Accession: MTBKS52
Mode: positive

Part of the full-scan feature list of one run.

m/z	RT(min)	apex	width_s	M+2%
149.131	7.15	6.3e1	5	-
679.434	7.15	6.3e1	4	-
159.115	7.15	3.0e1	6	-
387.149	7.15	2.7e1	4	-
135.117	7.15	1.7e1	5	-
385.150	7.16	6.5e1	6	-
367.182	7.16	2.8e1	4	-
111.982	7.16	2.7e1	7	-
114.968	7.17	1.1e1	2	-
360.278	7.18	5.0e1	5	-
169.979	7.18	1.8e1	9	-
365.136	7.19	5.3e1	5	-
661.269	7.21	2.9e1	2	-
159.958	7.22	1.3e1	3	-
117.952	7.22	9.5e0	4	-
169.975	7.23	2.3e1	3	-
139.989	7.23	1.6e1	8	-
128.949	7.24	5.7e1	8	-
112.015	7.25	3.7e1	42	-
143.959	7.25	1.4e1	4	-
111.985	7.26	2.6e1	6	-
182.974	7.27	1.6e1	4	-
114.971	7.30	1.7e1	6	-
142.964	7.31	1.2e1	7	-
111.516	7.31	1.2e1	7	-
110.016	7.31	3.0e1	21	-
111.980	7.31	2.4e1	4	-
156.967	7.33	1.9e1	6	-
141.958	7.35	5.0e1	12	-
186.956	7.36	6.0e1	9	-
128.948	7.37	6.0e1	4	-
111.982	7.38	3.0e1	4	-
111.519	7.38	1.0e1	4	-
115.964	7.41	2.3e1	4	-
139.987	7.42	1.7e1	5	-
159.967	7.42	1.4e1	9	-
149.949	7.42	9.1e0	6	-
112.956	7.43	1.8e1	5	-
156.968	7.44	2.3e1	4	-
145.926	7.44	1.7e1	6	-
100.507	7.46	2.1e1	25	-
111.517	7.46	1.3e1	5	-
130.967	7.48	6.3e1	4	-
141.956	7.48	4.7e1	5	-
111.984	7.48	2.2e1	4	-
154.986	7.48	1.5e1	4	-
111.981	7.50	2.6e1	9	-
165.126	7.51	3.2e1	5	-
128.951	7.53	6.1e1	11	-
114.970	7.53	2.1e1	6	-
112.959	7.53	1.6e1	4	-
141.962	7.54	5.1e1	7	-
147.114	7.55	2.4e1	8	-
699.428	7.56	2.0e1	3	-
362.287	7.57	5.2e1	7	-
612.283	7.57	3.2e1	5	-
613.292	7.57	2.7e1	3	-
325.097	7.57	1.2e1	5	-
390.156	7.57	1.1e1	7	-
213.147	7.58	6.1e1	7	-
177.125	7.58	5.5e1	5	-
1098.557	7.58	2.1e1	5	-
259.210	7.58	1.9e1	3	-
125.096	7.58	1.3e1	4	-
1044.628	7.58	1.0e1	5	-
159.117	7.59	4.5e1	7	-
389.166	7.59	3.3e1	5	-
712.404	7.59	2.8e1	5	-
1100.552	7.59	1.9e1	5	-
171.098	7.59	1.6e1	6	-
696.388	7.59	1.5e1	7	-
142.970	7.59	1.2e1	4	-
330.263	7.59	9.1e0	5	-
267.068	7.59	4.2e1	5	-
151.109	7.59	2.6e1	5	-
882.480	7.59	1.3e1	4	-
366.988	7.59	1.2e1	4	-
107.084	7.59	1.2e1	8	-
852.556	7.59	1.1e1	5	-
176.072	7.59	8.4e0	5	-
684.467	7.60	3.7e1	6	-
135.115	7.60	2.7e1	8	-
171.102	7.60	1.7e1	8	-
196.591	7.61	1.1e1	5	-
157.086	7.61	9.1e0	7	-
712.384	7.62	1.9e1	3	-
167.143	7.63	1.9e1	3	-
111.982	7.64	2.3e1	4	-
308.093	7.64	2.2e1	3	-
171.990	7.64	1.4e1	7	-
348.270	7.64	2.5e1	2	-
363.279	7.64	1.5e1	4	-
601.309	7.65	1.7e1	4	-
121.100	7.65	1.5e1	6	-
426.172	7.66	1.6e1	3	-
143.960	7.66	9.1e0	3	-
600.321	7.67	2.6e1	3	-
154.985	7.67	2.0e1	3	-
119.083	7.67	1.9e1	6	-
310.092	7.69	1.7e1	3	-
145.925	7.69	1.4e1	9	-
483.239	7.70	3.6e1	6	-
273.079	7.70	2.8e1	7	-
137.135	7.70	1.6e1	4	-
227.123	7.70	2.8e1	5	-
162.139	7.70	2.5e1	3	-
119.086	7.70	2.2e1	7	-
237.145	7.71	3.0e1	3	-
105.068	7.71	1.0e1	6	-
271.084	7.72	4.8e1	4	-
112.959	7.72	2.0e1	6	-
139.987	7.72	1.9e1	8	-
169.984	7.72	1.4e1	5	-
267.111	7.74	1.9e1	4	-
100.507	7.77	2.4e1	20	-
186.957	7.78	5.4e1	15	-
158.000	7.78	1.4e1	11	-
128.952	7.79	6.3e1	6	-
158.005	7.80	2.2e1	6	-
141.957	7.83	5.7e1	15	-
111.519	7.84	1.3e1	7	-
139.988	7.85	1.9e1	5	-
110.019	7.86	2.8e1	15	-
186.954	7.86	5.4e1	5	-
171.989	7.86	1.7e1	6	-
158.003	7.87	1.4e1	7	-
117.932	7.87	8.3e0	3	-
111.522	7.91	1.1e1	3	-
680.274	7.92	1.8e1	5	-
301.251	7.93	5.2e1	8	-
607.307	7.93	5.2e1	4	-
531.290	7.93	3.3e1	9	-
679.250	7.93	2.2e1	5	-
550.308	7.94	6.3e1	8	-
602.336	7.94	2.4e1	5	-
241.880	7.94	2.0e1	3	-
159.961	7.94	1.8e1	5	-
283.236	7.95	1.8e1	7	-
603.350	7.95	9.1e0	5	-
149.950	7.97	1.0e1	5	-
257.225	7.98	2.4e1	4	-
607.301	7.99	3.5e1	4	-
112.515	7.99	9.1e0	5	-
139.987	8.00	2.0e1	10	-
551.286	8.00	1.3e1	6	-
126.956	8.01	9.3e0	5	-
100.506	8.04	2.1e1	6	-
241.879	8.04	1.8e1	8	-
145.930	8.07	2.1e1	4	-
301.252	8.09	1.2e1	5	-
115.964	8.11	2.6e1	12	-
130.967	8.12	6.6e1	3	-
169.972	8.12	1.9e1	8	-
241.887	8.12	1.9e1	4	-
140.987	8.12	1.2e1	7	-
159.961	8.14	1.3e1	7	-
186.956	8.15	6.6e1	12	-
158.003	8.15	1.8e1	7	-
111.519	8.17	1.8e1	16	-
112.515	8.18	1.1e1	12	-
114.973	8.19	1.3e1	12	-
111.983	8.20	3.1e1	27	-
111.516	8.22	1.3e1	9	-
184.981	8.23	1.5e1	3	-
157.078	8.24	1.0e1	4	-
241.884	8.26	2.0e1	8	-
158.003	8.27	1.6e1	6	-
228.193	8.29	2.9e1	8	-
145.929	8.29	2.4e1	7	-
186.954	8.30	5.7e1	9	-
275.880	8.30	8.9e0	4	-
130.965	8.30	6.5e1	31	-
111.984	8.30	3.7e1	5	-
154.996	8.31	1.3e1	6	-
169.979	8.32	2.2e1	11	-
112.958	8.32	1.5e1	4	-
100.506	8.33	2.3e1	9	-
159.966	8.33	1.9e1	5	-
139.987	8.33	1.8e1	4	-
157.080	8.33	1.1e1	4	-
169.972	8.34	1.5e1	5	-
172.976	8.35	1.1e1	6	-
172.980	8.35	1.1e1	5	-
100.011	8.36	1.1e1	5	-
126.964	8.36	1.1e1	9	-
112.962	8.39	2.4e1	2	-
241.881	8.41	2.3e1	6	-
353.230	8.41	1.8e1	5	-
258.886	8.42	1.8e1	5	-
139.987	8.43	2.8e1	22	-
303.882	8.43	1.5e1	7	-
182.974	8.43	1.1e1	5	-
115.965	8.44	2.3e1	10	-
143.961	8.45	1.7e1	8	-
100.510	8.46	1.9e1	6	-
100.507	8.49	2.7e1	9	-
141.957	8.50	4.2e1	5	-
117.957	8.50	1.0e1	4	-
110.016	8.51	3.1e1	19	-
114.968	8.52	1.5e1	6	-
145.930	8.53	2.0e1	4	-
258.893	8.53	1.5e1	4	-
303.877	8.54	1.4e1	4	-
117.952	8.56	9.1e0	6	-
115.962	8.57	2.4e1	14	-
141.960	8.59	5.0e1	6	-
184.977	8.60	1.4e1	6	-
184.984	8.61	2.4e1	8	-
265.103	8.63	3.7e1	7	-
114.970	8.63	1.4e1	4	-
126.954	8.64	9.1e0	5	-
130.966	8.65	6.5e1	32	-
157.999	8.66	1.6e1	11	-
112.956	8.67	2.1e1	5	-
241.883	8.68	2.1e1	9	-
169.975	8.68	1.6e1	4	-
142.986	8.68	1.0e1	6	-
112.518	8.70	1.1e1	2	-
111.979	8.71	2.6e1	3	-
223.982	8.74	9.1e0	4	-
156.970	8.77	1.8e1	4	-
111.515	8.77	1.7e1	10	-
112.958	8.78	3.1e1	7	-
115.963	8.78	2.7e1	20	-
100.010	8.78	9.1e0	5	-
169.971	8.79	1.9e1	4	-
111.519	8.79	1.6e1	17	-
128.950	8.80	6.7e1	9	-
158.003	8.81	1.5e1	2	-
114.969	8.81	1.4e1	14	-
112.515	8.82	1.3e1	9	-
127.966	8.83	9.1e0	2	-
140.989	8.84	1.1e1	3	-
112.955	8.85	2.0e1	4	-
159.964	8.85	1.9e1	4	-
110.018	8.86	2.8e1	27	-
157.996	8.87	1.8e1	6	-
112.517	8.88	9.1e0	13	-
139.985	8.89	3.0e1	7	-
169.975	8.90	2.0e1	8	-
110.016	8.93	2.9e1	31	-
130.003	8.93	9.1e0	5	-
165.988	8.95	1.1e1	6	-
114.972	8.96	1.1e1	5	-
143.959	8.96	2.3e1	4	-
165.981	8.99	1.2e1	5	-
117.961	8.99	1.1e1	6	-
128.950	9.00	6.7e1	28	-
159.965	9.00	1.8e1	5	-
112.957	9.00	1.6e1	4	-
139.989	9.01	2.6e1	5	-
149.945	9.01	1.1e1	6	-
141.959	9.04	5.9e1	26	-
154.985	9.04	1.3e1	5	-
111.981	9.06	2.6e1	15	-
141.955	9.07	5.5e1	10	-
241.886	9.07	2.1e1	4	-
410.171	9.07	6.4e1	3	-
186.954	9.07	6.4e1	7	-
112.516	9.07	9.1e0	4	-
795.328	9.09	5.7e1	9	-
486.093	9.09	4.1e1	8	-
466.221	9.10	6.7e1	7	-
121.064	9.10	6.2e1	9	-
157.997	9.10	1.7e1	6	-
110.018	9.11	2.1e1	6	-
159.963	9.11	1.9e1	4	-
114.969	9.11	1.1e1	3	-
113.012	9.11	1.1e1	6	-
790.373	9.12	3.7e1	6	-
487.097	9.12	2.8e1	7	-
169.977	9.12	2.0e1	7	-
101.071	9.12	1.3e1	3	-
113.019	9.12	1.0e1	3	-
440.088	9.12	9.8e0	8	-
455.210	9.12	9.1e0	5	-
121.061	9.12	5.8e1	8	-
369.164	9.12	2.5e1	4	-
489.100	9.12	2.0e1	4	-
145.929	9.12	2.0e1	5	-
258.889	9.12	1.3e1	6	-
425.136	9.13	3.4e1	8	-
140.998	9.13	1.1e1	4	-
119.045	9.13	9.1e0	3	-
267.121	9.14	5.6e1	7	-
130.967	9.14	5.5e1	5	-
281.099	9.14	3.1e1	8	-
366.041	9.14	1.3e1	5	-
139.984	9.15	2.7e1	8	-
143.956	9.15	2.5e1	6	-
117.956	9.15	1.2e1	4	-
147.061	9.16	1.0e1	5	-
796.333	9.17	1.8e1	3	-
241.878	9.18	2.2e1	4	-
420.224	9.18	1.5e1	4	-
126.956	9.19	1.3e1	9	-
145.923	9.20	1.7e1	3	-
141.962	9.23	5.5e1	3	-
149.954	9.23	1.3e1	3	-
199.988	9.26	9.7e0	6	-
159.961	9.27	1.5e1	7	-
140.993	9.27	1.3e1	7	-
111.520	9.28	1.6e1	5	-
139.986	9.29	2.6e1	21	-
143.960	9.29	1.6e1	6	-
111.982	9.29	2.8e1	17	-
303.883	9.30	2.0e1	4	-
182.972	9.32	1.3e1	6	-
130.965	9.33	6.3e1	40	-
184.984	9.34	1.7e1	5	-
169.975	9.36	2.2e1	18	-
111.517	9.36	1.7e1	6	-
157.083	9.36	1.3e1	8	-
114.967	9.38	1.3e1	9	-
139.991	9.40	2.6e1	5	-
113.013	9.40	1.2e1	16	-
127.969	9.43	1.1e1	4	-
145.934	9.44	1.9e1	3	-
143.957	9.45	2.3e1	5	-
157.998	9.45	1.7e1	11	-
186.956	9.49	6.0e1	20	-
100.013	9.50	1.0e1	6	-
117.957	9.50	1.4e1	8	-
165.981	9.51	1.3e1	3	-
157.081	9.51	1.3e1	3	-
111.520	9.52	1.9e1	10	-
303.887	9.54	1.4e1	4	-
126.964	9.56	1.1e1	5	-
115.961	9.56	2.0e1	5	-
153.979	9.57	1.2e1	2	-
110.018	9.58	2.9e1	15	-
159.962	9.58	1.2e1	7	-
100.011	9.58	1.2e1	4	-
142.983	9.58	1.1e1	9	-
182.973	9.60	2.0e1	6	-
111.986	9.61	3.0e1	5	-
143.958	9.62	2.2e1	7	-
112.953	9.63	1.8e1	3	-
156.965	9.64	1.3e1	5	-
117.933	9.65	9.1e0	6	-
186.960	9.66	5.2e1	2	-
140.992	9.66	1.5e1	9	-
125.971	9.67	8.8e0	4	-
241.885	9.67	3.2e1	4	-
184.986	9.67	1.8e1	4	-
159.969	9.68	2.1e1	3	-
140.960	9.68	9.6e0	4	-
114.967	9.70	2.0e1	13	-
154.990	9.70	1.5e1	3	-
113.014	9.70	1.3e1	7	-
158.000	9.72	1.3e1	4	-
115.962	9.72	2.2e1	4	-
186.961	9.75	5.9e1	5	-
241.881	9.75	3.1e1	13	-
111.981	9.75	2.7e1	8	-
184.981	9.75	2.5e1	6	-
169.977	9.75	2.1e1	4	-
139.985	9.76	2.8e1	7	-
159.962	9.76	1.9e1	9	-
128.951	9.77	5.8e1	53	-
144.975	9.77	9.5e0	3	-
182.979	9.78	2.0e1	5	-
112.515	9.78	1.5e1	21	-
145.931	9.79	2.1e1	7	-
159.957	9.79	1.2e1	6	-
111.518	9.80	2.1e1	10	-
157.084	9.81	1.2e1	3	-
171.993	9.81	1.1e1	9	-
144.981	9.85	9.1e0	6	-
100.507	9.86	3.5e1	73	-
156.967	9.86	1.5e1	5	-
117.963	9.86	1.2e1	5	-
115.965	9.87	2.2e1	5	-
182.979	9.87	2.2e1	7	-
130.963	9.88	4.6e1	3	-
111.516	9.89	2.5e1	4	-
140.996	9.90	9.1e0	5	-
143.958	9.91	2.7e1	15	-
113.014	9.92	1.7e1	11	-
199.987	9.92	1.0e1	6	-
169.980	9.93	1.5e1	3	-
186.957	9.94	6.1e1	22	-
145.934	9.94	2.0e1	4	-
141.959	9.95	5.9e1	16	-
115.962	9.96	3.1e1	9	-
111.519	9.96	2.0e1	5	-
139.984	9.97	2.8e1	4	-
159.972	9.97	1.5e1	4	-
145.927	10.00	1.5e1	5	-
117.956	10.00	1.4e1	5	-
165.981	10.00	1.1e1	7	-
241.879	10.01	3.2e1	4	-
184.983	10.01	2.6e1	9	-
158.000	10.02	1.7e1	7	-
111.984	10.03	2.3e1	6	-
143.961	10.04	2.5e1	7	-
223.988	10.04	9.1e0	3	-
258.884	10.07	1.4e1	5	-
114.973	10.07	1.2e1	5	-
140.997	10.08	8.9e0	5	-
